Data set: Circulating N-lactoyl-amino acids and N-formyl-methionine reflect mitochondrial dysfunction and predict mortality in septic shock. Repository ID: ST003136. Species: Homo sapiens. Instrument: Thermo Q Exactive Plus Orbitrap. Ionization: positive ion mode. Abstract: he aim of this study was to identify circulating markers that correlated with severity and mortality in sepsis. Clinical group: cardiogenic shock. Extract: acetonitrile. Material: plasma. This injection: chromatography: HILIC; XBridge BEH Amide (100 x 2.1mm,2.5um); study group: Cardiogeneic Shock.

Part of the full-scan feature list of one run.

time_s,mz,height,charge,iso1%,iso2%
87,179.107,2.1e6,-,-,-
88,646.031,6.1e8,1,28,4
88,71.780,3.8e7,-,-,-
88,71.891,1.0e7,-,-,-
88,237.187,4.5e6,-,-,-
88,585.270,2.4e6,1,28,-
88,718.834,2.4e6,3,92,-
88,575.395,2.2e6,-,-,-
88,703.824,2.1e6,3,111,-
88,762.525,2.1e6,3,84,-
88,733.175,2.1e6,3,104,-
88,689.148,1.9e6,3,136,-
89,346.122,5.1e7,1,18,4
89,834.600,1.6e7,1,52,-
89,198.058,7.1e6,1,10,-
89,792.589,6.6e6,1,54,-
89,832.585,5.9e6,1,49,-
89,140.107,5.7e6,1,11,-
89,818.605,3.4e6,1,59,-
89,820.620,3.3e6,1,41,-
89,87.061,2.3e6,-,-,-
89,606.413,2.1e6,2,86,-
89,790.575,1.9e6,1,65,-
90,806.569,8.0e7,1,50,-
90,810.600,4.9e7,1,50,19
90,808.583,3.9e7,1,45,-
90,794.605,1.8e7,1,52,26
90,768.589,1.1e7,1,42,24
90,766.574,1.0e7,1,51,-
90,780.554,8.0e6,1,44,-
90,378.112,4.7e6,1,18,-
90,628.426,3.0e6,2,80,-
90,796.583,2.6e6,1,42,21
90,90.065,2.3e6,-,-,-
91,782.569,1.6e8,1,49,-
91,650.439,5.3e6,2,67,-
92,152.071,6.6e7,1,9,-
92,617.999,3.8e7,1,24,3
92,694.465,1.4e7,2,75,-
92,672.452,9.0e6,2,78,-
